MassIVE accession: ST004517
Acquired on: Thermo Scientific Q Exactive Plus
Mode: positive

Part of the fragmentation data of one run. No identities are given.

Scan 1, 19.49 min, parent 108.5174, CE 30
50.9974 / 1.000
60.7224 / 0.899
63.6726 / 0.908

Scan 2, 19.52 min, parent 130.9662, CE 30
55.6270 / 0.566
55.6809 / 0.645
70.4779 / 1.000
72.0591 / 0.677

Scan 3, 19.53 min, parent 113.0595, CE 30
69.9338 / 1.000
69.9369 / 0.930
71.4045 / 0.759
82.2740 / 0.917
85.8370 / 0.840
88.0482 / 0.794

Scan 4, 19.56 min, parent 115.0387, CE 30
50.0051 / 0.762
50.9367 / 0.891
50.9865 / 0.737
59.9962 / 0.757
62.8974 / 0.817
71.0418 / 0.693
72.0034 / 0.887
74.9341 / 0.801
76.9709 / 0.774
91.0596 / 0.861
92.1177 / 1.000
100.0596 / 0.744

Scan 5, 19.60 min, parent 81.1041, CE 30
53.0393 / 0.097
56.9654 / 0.051
65.9940 / 0.041
79.0546 / 0.218
81.1042 / 1.000

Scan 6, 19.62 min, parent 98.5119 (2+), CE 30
53.0391 / 0.070
55.0549 / 0.162
56.9428 / 0.104
57.0342 / 0.051
57.9354 / 0.135
61.1227 / 0.040
64.9737 / 0.040
64.9890 / 0.042
69.4476 / 0.046
69.4507 / 0.081
70.0656 / 0.150
71.0499 / 0.070
72.9375 / 0.251
79.0546 / 0.255
81.0702 / 1.000
87.0044 / 0.323
88.0042 / 0.083
90.9478 / 0.094
96.0096 / 0.060
97.0095 / 0.099
98.5117 / 0.068
101.8879 / 0.040
102.2520 / 0.041
113.9638 / 0.187
116.9946 / 0.087
131.9744 / 0.130
140.4012 / 0.051
179.6592 / 0.048

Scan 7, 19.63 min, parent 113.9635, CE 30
60.3897 / 0.286
68.6782 / 1.000
68.6817 / 0.273
97.4232 / 0.722

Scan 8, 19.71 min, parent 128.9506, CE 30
55.3967 / 0.919
74.2177 / 1.000
83.7310 / 0.924

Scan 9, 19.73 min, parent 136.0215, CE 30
51.1394 / 0.304
97.4224 / 0.333
136.0215 / 1.000

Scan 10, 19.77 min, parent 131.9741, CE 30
52.5829 / 0.909
60.2480 / 0.822
72.9376 / 0.925
84.3139 / 0.846
85.2232 / 0.923
101.4299 / 0.844
103.1453 / 0.928
114.3907 / 0.963
116.8134 / 1.000
130.1602 / 0.855

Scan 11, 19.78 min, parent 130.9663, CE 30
51.5788 / 0.993
91.4878 / 1.000
98.3255 / 0.873
105.7658 / 0.966

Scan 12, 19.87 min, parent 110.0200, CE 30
53.0835 / 0.886
53.8860 / 0.844
56.3751 / 1.000
65.0124 / 0.881
69.8019 / 0.819
76.5646 / 0.938
77.4161 / 0.985
93.8003 / 0.852
102.5446 / 0.865
104.8231 / 0.915

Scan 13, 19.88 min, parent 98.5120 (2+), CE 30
52.6398 / 0.046
53.0393 / 0.064
55.0549 / 0.149
55.9352 / 0.051
56.9428 / 0.117
57.0341 / 0.069
57.9354 / 0.126
70.0657 / 0.220
71.0497 / 0.102
72.9377 / 0.250
79.0545 / 0.230
81.0702 / 1.000
82.6919 / 0.046
87.0043 / 0.348
88.0044 / 0.104
90.9478 / 0.177
96.0092 / 0.071
97.0097 / 0.110
113.9638 / 0.314
115.9638 / 0.073
116.9657 / 0.068
116.9731 / 0.069
116.9953 / 0.059
131.9741 / 0.204
163.9635 / 0.048

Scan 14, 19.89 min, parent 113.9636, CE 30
58.8239 / 0.654
60.9304 / 0.612
69.4486 / 1.000
72.1452 / 0.524
82.0292 / 0.656
83.3642 / 0.575
101.0656 / 0.592

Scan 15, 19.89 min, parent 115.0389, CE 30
53.0164 / 0.946
62.0683 / 1.000
89.7177 / 0.872

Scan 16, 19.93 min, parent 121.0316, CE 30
97.4224 / 1.000

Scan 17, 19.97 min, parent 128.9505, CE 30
52.5480 / 0.858
57.7674 / 0.922
69.5124 / 0.901
70.6088 / 0.868
71.6299 / 0.816
74.1298 / 0.858
84.0029 / 1.000
87.2955 / 0.878
105.4673 / 0.895

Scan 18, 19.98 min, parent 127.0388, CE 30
70.4833 / 0.778
100.5593 / 1.000
102.6326 / 0.813

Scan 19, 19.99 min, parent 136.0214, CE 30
52.0745 / 0.327
69.5650 / 0.494
69.5684 / 0.891
97.4255 / 0.545
130.3563 / 0.404
136.0219 / 1.000

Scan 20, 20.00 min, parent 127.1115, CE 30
51.6859 / 0.861
59.0351 / 0.821
65.6422 / 0.819
66.6118 / 0.863
87.4793 / 1.000
90.0977 / 0.757
90.4865 / 0.851
97.4233 / 0.906
111.3339 / 0.790
